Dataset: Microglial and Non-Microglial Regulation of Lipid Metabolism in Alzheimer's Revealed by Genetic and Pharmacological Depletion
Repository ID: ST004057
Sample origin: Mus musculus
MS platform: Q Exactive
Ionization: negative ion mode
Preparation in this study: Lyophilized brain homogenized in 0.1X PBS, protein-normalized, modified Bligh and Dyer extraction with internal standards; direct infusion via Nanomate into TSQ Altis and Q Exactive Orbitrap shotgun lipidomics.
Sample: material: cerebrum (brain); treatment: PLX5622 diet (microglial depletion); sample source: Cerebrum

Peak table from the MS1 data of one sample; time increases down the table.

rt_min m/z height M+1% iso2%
0.28 699.494 8.6e4 - -
0.28 750.542 8.5e4 47 -
0.28 663.422 8.5e4 - -
0.28 769.500 8.3e4 52 -
0.28 760.485 8.2e4 93 -
0.28 817.577 8.0e4 - -
0.28 752.847 7.6e4 - -
0.28 617.355 7.5e4 41 -
0.28 773.994 7.4e4 51 -
0.28 726.499 7.1e4 84 -
0.28 864.566 6.9e4 39 -
0.28 886.603 6.8e4 60 -
0.28 861.546 6.5e4 - -
0.28 808.548 6.5e4 46 -
0.28 723.977 6.1e4 - -
0.28 941.802 6.1e4 54 27
0.28 592.947 5.6e4 - -
0.28 665.438 5.6e4 - -
0.28 569.242 5.1e4 - -
0.28 659.548 4.9e4 45 -
0.28 632.328 4.7e4 32 -
0.28 557.334 4.6e4 - -
0.28 782.495 4.6e4 65 100
0.28 771.392 4.5e4 46 -
0.28 565.518 4.4e4 - -
0.28 861.592 4.3e4 - -
0.28 841.499 4.2e4 62 -
0.28 747.494 4.2e4 - -
0.28 673.392 4.2e4 44 46
0.28 709.368 4.1e4 - -
0.28 784.547 4.1e4 71 -
0.28 778.573 4.0e4 - -
0.28 742.536 3.9e4 - -
0.28 631.371 3.9e4 - -
0.28 710.970 3.9e4 92 -
0.28 705.407 3.8e4 - -
0.28 600.510 3.8e4 - -
0.28 758.495 3.8e4 - -
0.28 807.547 3.7e4 - -
0.28 721.461 3.6e4 - -
0.28 800.542 3.5e4 - -
0.28 567.534 3.5e4 37 -
0.28 943.538 3.4e4 - -
0.28 581.513 3.2e4 - -
0.28 907.531 3.2e4 52 -
0.28 587.502 3.2e4 - -
0.28 796.986 3.2e4 - -
0.28 795.515 3.2e4 57 -
0.28 771.978 3.1e4 - -
0.28 819.515 3.1e4 - -
0.28 721.335 3.0e4 - -
0.28 722.451 3.0e4 - -
0.28 720.516 3.0e4 - -
0.28 647.463 2.9e4 - -
0.28 685.515 2.9e4 56 -
0.28 801.402 2.8e4 - -
0.28 794.567 2.7e4 - -
0.28 555.439 2.7e4 - -
0.28 719.398 2.6e4 - -
0.28 571.349 2.6e4 - -
0.28 825.930 2.6e4 - -
0.28 870.620 2.6e4 - -
0.28 874.605 2.6e4 - -
0.28 553.279 2.6e4 - -
0.28 657.484 2.5e4 - -
0.28 913.579 2.5e4 64 -
0.28 645.387 2.5e4 - -
0.28 728.557 2.5e4 - -
0.28 703.299 2.4e4 - -
0.28 788.972 2.4e4 - -
0.28 671.464 2.3e4 - -
0.28 866.589 2.3e4 - -
0.28 603.439 2.2e4 - -
0.28 729.542 2.2e4 - -
0.28 812.578 1.8e4 - -
0.28 754.572 1.7e4 - -
0.29 689.393 2.1e4 - -
0.30 596.469 2.7e4 60 -
0.30 845.608 2.7e4 - -
0.30 793.499 2.3e4 - -
0.30 721.479 2.1e4 - -
0.30 975.919 2.0e4 - -
0.30 669.456 1.8e4 - -
0.30 770.468 1.7e4 - -
0.30 624.469 1.7e4 - -
0.30 701.322 1.6e4 - -
0.30 905.515 1.5e4 - -
0.31 892.530 3.5e4 - -
0.31 889.577 1.7e4 - -
0.34 812.541 1.0e5 - -
0.34 751.000 1.0e5 - -
0.34 737.993 1.0e5 - -
0.34 862.605 9.9e4 - -
0.34 806.544 9.8e4 - -
0.34 748.483 8.2e4 - -
0.34 747.477 7.6e4 - -
0.34 727.507 7.3e4 92 -
0.34 892.616 7.0e4 48 -
0.34 739.505 6.6e4 25 -
0.34 721.500 6.3e4 - -
0.34 842.588 5.8e4 50 -
0.34 860.589 5.7e4 53 -
0.34 784.986 5.2e4 50 -
0.34 712.483 5.0e4 - -
0.34 834.568 5.0e4 62 -
0.34 822.540 4.6e4 - -
0.34 844.605 4.2e4 - -
0.34 876.585 4.1e4 - -
0.34 678.462 4.0e4 - -
0.34 713.993 3.6e4 - -
0.34 876.621 3.6e4 - -
0.34 850.521 3.5e4 - -
0.34 850.568 3.4e4 - -
0.34 716.521 3.4e4 - -
0.34 700.497 3.3e4 - -
0.34 818.531 2.9e4 50 -
0.34 841.566 2.6e4 - -
0.34 721.962 2.5e4 - -
0.34 666.441 2.2e4 - -
0.34 902.636 2.1e4 - -
0.34 818.579 2.0e4 - -
0.34 751.525 2.0e4 - -
0.34 739.379 1.9e4 - -
0.34 758.970 1.9e4 - -
0.34 745.500 1.9e4 - -
0.34 728.376 1.8e4 - -
0.35 710.468 3.2e4 101 -
0.35 871.532 2.6e4 - -
0.35 889.559 2.0e4 - -
0.35 787.395 1.7e4 - -
0.35 608.283 1.6e4 - -
0.36 787.566 1.5e4 - -
0.37 781.515 1.6e4 - -
0.37 817.500 2.0e4 - -
0.37 621.419 1.7e4 - -
0.39 578.273 5.0e4 - -
0.39 678.401 4.0e4 - -
0.39 786.562 2.9e4 - -
0.39 880.607 2.1e4 - -
0.39 657.484 1.8e4 - -
0.39 726.943 1.7e4 - -
0.39 851.524 1.7e4 - -
0.39 618.329 1.6e4 - -
0.39 681.471 1.5e4 - -
0.39 679.466 1.5e4 - -
0.41 748.482 6.0e4 - -
0.41 722.508 1.8e4 - -
0.42 713.492 4.9e4 - -
0.42 762.495 4.8e4 - -
0.42 880.507 2.2e4 - -
0.42 646.360 1.6e4 - -
0.46 780.527 3.5e4 77 -
0.46 728.511 2.3e4 - -
0.47 748.985 7.6e4 - -
0.47 812.541 7.4e4 - -
0.47 725.489 7.3e4 - -
0.47 650.401 7.2e4 - -
0.47 759.476 5.0e4 89 -
0.47 576.952 3.9e4 - -
0.47 678.463 3.8e4 - -
0.47 741.382 3.6e4 - -
0.47 764.521 3.5e4 - -
0.47 762.999 2.9e4 - -
0.47 740.008 2.9e4 - -
0.47 925.923 2.9e4 - -
0.47 722.467 2.7e4 - -
0.47 601.360 2.6e4 - -
0.47 696.466 2.5e4 - -
0.47 818.839 2.4e4 - -
0.47 919.835 2.3e4 - -
0.47 568.537 2.1e4 - -
0.47 868.948 2.0e4 - -
0.47 870.944 2.0e4 - -
0.47 888.847 1.8e4 - -
0.47 640.946 1.7e4 - -
0.47 614.462 1.6e4 - -
0.47 795.442 1.6e4 - -
0.47 762.519 1.5e4 - -
0.47 700.483 1.5e4 - -
0.48 834.566 3.8e4 - -
0.48 624.951 2.6e4 - -
0.48 754.573 1.7e4 - -
0.48 560.958 1.5e4 - -
0.48 680.954 1.5e4 - -
0.50 586.494 1.7e4 - -
0.51 557.455 3.0e4 - -
0.51 600.511 2.7e4 - -
0.51 575.466 2.4e4 - -
0.51 794.567 1.9e4 - -
0.51 765.525 1.9e4 - -
0.51 584.949 1.7e4 - -
0.51 560.474 1.7e4 - -
0.51 710.950 1.6e4 - -
0.51 859.471 1.6e4 - -
0.51 637.445 1.6e4 - -
0.51 727.545 2.7e4 - -
0.51 749.530 2.5e4 - -
0.51 585.486 2.3e4 - -
0.51 880.608 1.9e4 - -
0.51 643.446 1.7e4 - -
0.51 717.939 1.7e4 - -
0.52 578.273 4.9e4 35 30
0.52 792.934 3.9e4 - -
0.52 711.435 3.3e4 - -
0.52 838.539 2.9e4 - -
0.52 626.949 2.9e4 - -
0.52 580.961 2.5e4 - -
0.52 590.949 2.4e4 - -
0.52 610.449 2.3e4 - -
0.52 676.441 2.1e4 - -
0.52 563.333 2.1e4 - -
0.52 591.949 1.7e4 - -
0.52 581.421 1.6e4 - -
0.52 581.432 1.5e4 - -
0.53 742.937 4.4e4 45 -
0.53 678.402 4.2e4 - -
0.53 938.830 2.8e4 - -
0.53 608.283 2.5e4 - -
0.53 786.563 2.1e4 55 -
0.53 617.945 2.1e4 - -
0.53 760.945 1.9e4 - -
0.53 649.407 1.8e4 - -
0.53 657.484 1.7e4 - -
0.53 660.952 1.7e4 - -
0.53 927.934 1.5e4 - -
0.54 737.492 9.4e4 - -
0.54 724.483 7.9e4 - -
0.54 812.540 7.8e4 - -
0.54 664.425 3.0e4 - -
0.54 758.468 2.5e4 - -
0.54 613.269 2.3e4 - -
0.54 746.970 2.1e4 - -
0.54 762.519 2.0e4 - -
0.54 836.576 1.7e4 - -
0.54 759.498 1.6e4 - -
0.54 876.933 1.5e4 - -
0.54 819.535 1.5e4 - -
0.55 850.568 1.9e4 - -
0.56 694.681 1.5e4 - -
0.58 991.914 1.6e4 - -
0.59 748.483 9.1e4 - -
0.59 688.390 3.8e4 - -
0.59 678.462 3.7e4 - -
0.59 780.528 3.1e4 - -
0.59 624.952 2.9e4 - -
0.59 583.471 2.7e4 - -
0.59 711.475 2.6e4 - -
0.59 880.509 2.6e4 - -
0.59 835.570 2.4e4 - -
0.59 796.985 2.3e4 - -
0.59 765.525 2.2e4 - -
0.59 776.939 2.2e4 - -
0.59 696.466 2.1e4 - -
0.59 846.525 1.8e4 - -
0.59 593.127 1.8e4 - -
0.59 605.455 1.8e4 - -
0.59 970.936 1.7e4 - -
0.59 667.942 1.6e4 - -
0.60 842.930 4.4e4 - -
0.60 558.953 4.0e4 - -
0.60 958.919 3.7e4 - -
0.60 700.498 3.2e4 - -
0.60 862.553 2.9e4 - -
0.60 805.519 2.8e4 - -
0.60 675.485 2.8e4 - -
0.60 693.442 2.7e4 - -
0.60 796.510 2.6e4 - -
0.60 771.978 2.6e4 - -
0.60 567.948 2.6e4 - -
0.60 816.530 2.1e4 - -
0.60 784.511 1.9e4 - -
0.60 826.550 1.8e4 - -
0.60 799.536 1.6e4 - -
0.60 876.427 1.6e4 - -
0.60 872.635 1.6e4 - -
0.65 875.926 4.3e4 - -
0.65 676.441 1.5e4 - -
0.66 758.931 3.3e4 - -
0.66 880.511 2.9e4 - -
0.66 891.921 1.7e4 - -
0.67 573.274 1.7e4 - -
0.68 724.986 1.1e5 52 -
0.68 812.541 8.3e4 - -
0.68 773.491 8.0e4 90 -
0.68 732.480 6.5e4 55 50
0.68 886.604 5.5e4 - -
0.68 723.476 5.4e4 - -
0.68 727.001 5.4e4 111 -
0.68 739.505 5.4e4 52 -
0.68 798.536 5.0e4 - -
0.68 784.986 5.0e4 41 -
0.68 892.928 4.7e4 - -
0.68 834.568 4.5e4 55 -
0.68 751.503 4.3e4 - -
0.68 795.548 4.3e4 - -
0.68 557.334 4.3e4 - -
0.68 974.785 4.2e4 - -
0.68 855.499 4.0e4 - -
0.68 825.930 3.9e4 79 -
0.68 713.993 3.9e4 98 -
0.68 678.463 3.7e4 - -
0.68 722.511 3.7e4 42 -
0.68 632.328 3.5e4 - -
0.68 808.929 3.3e4 - -
0.68 771.475 3.2e4 - -
0.68 593.407 3.2e4 - -
0.68 600.511 3.1e4 - -
0.68 821.514 3.1e4 116 -
0.68 936.935 3.0e4 - -
0.68 830.589 3.0e4 - -
0.68 835.488 3.0e4 - -
0.68 911.558 2.9e4 - -
0.68 728.557 2.9e4 - -
0.68 834.580 2.8e4 - -
0.68 867.506 2.7e4 - -
0.68 888.480 2.7e4 - -
0.68 712.484 2.6e4 - -
0.68 783.499 2.6e4 - -
0.68 683.499 2.5e4 - -
0.68 623.466 2.5e4 - -
0.68 587.502 2.4e4 - -
0.68 591.476 2.4e4 - -
0.68 776.557 2.3e4 - -
0.68 708.934 2.3e4 - -
0.68 717.939 2.2e4 - -
0.68 605.455 2.2e4 - -
0.68 678.471 2.2e4 - -
0.68 860.542 2.1e4 - -
0.68 772.397 2.1e4 - -
0.68 776.435 2.1e4 - -
0.68 726.439 2.1e4 - -
0.68 721.335 2.0e4 - -
0.68 681.471 2.0e4 - -
0.68 803.561 2.0e4 - -
0.68 588.348 2.0e4 - -
0.68 645.448 2.0e4 - -
0.68 993.925 1.9e4 - -
0.68 770.469 1.9e4 - -
0.68 801.402 1.8e4 - -
0.68 889.558 1.8e4 - -
0.68 866.589 1.8e4 - -
0.68 972.832 1.8e4 - -
0.68 758.970 1.7e4 - -
0.68 669.456 1.6e4 - -
0.68 927.933 1.6e4 - -
0.68 689.412 1.6e4 - -
0.68 976.782 1.5e4 - -
0.68 660.387 1.5e4 - -
0.68 917.486 1.5e4 - -
0.68 818.583 1.5e4 - -
0.69 747.978 6.9e4 - -
0.69 625.942 5.9e4 - -
0.69 792.934 5.8e4 - -
0.69 809.515 5.7e4 - -
0.69 742.937 5.4e4 - -
0.69 620.919 4.6e4 - -
0.69 746.970 3.9e4 - -
0.69 770.504 3.3e4 - -
0.69 800.542 3.2e4 - -
0.69 690.943 3.0e4 - -
0.69 809.935 2.9e4 - -
0.69 942.924 2.7e4 - -
0.69 566.952 2.5e4 - -
0.69 742.537 2.4e4 - -
0.69 639.461 2.2e4 - -
0.69 581.422 2.1e4 - -
0.69 591.949 2.1e4 - -
0.69 960.933 2.0e4 - -
0.69 596.469 2.0e4 - -
0.69 741.940 1.9e4 - -
0.69 752.006 1.8e4 - -
0.69 984.633 1.7e4 - -
0.69 902.637 1.6e4 - -
0.70 559.471 4.5e4 - -
0.70 728.376 2.4e4 - -
0.70 888.849 2.2e4 - -
0.70 786.562 2.1e4 - -
0.71 887.476 5.2e4 - -
0.71 941.802 4.8e4 82 29
0.71 858.469 4.3e4 - -
0.71 858.925 3.6e4 - -
0.71 567.533 3.5e4 - -
0.71 678.401 3.3e4 - -
0.71 860.939 3.0e4 - -
0.71 610.449 2.7e4 - -
0.71 557.455 2.6e4 - -
0.71 593.448 2.3e4 - -
0.71 560.453 2.3e4 - -
0.71 682.444 2.0e4 - -
0.71 841.566 2.0e4 - -
0.71 817.500 1.7e4 - -
0.71 774.999 1.7e4 - -
0.71 672.879 1.6e4 - -
0.71 563.503 1.6e4 - -
0.77 761.514 1.1e5 - -
0.77 723.494 1.1e5 31 45
0.77 761.491 1.0e5 80 -
0.77 904.616 1.0e5 44 -
0.77 824.542 9.5e4 - -
0.77 909.547 9.5e4 - -
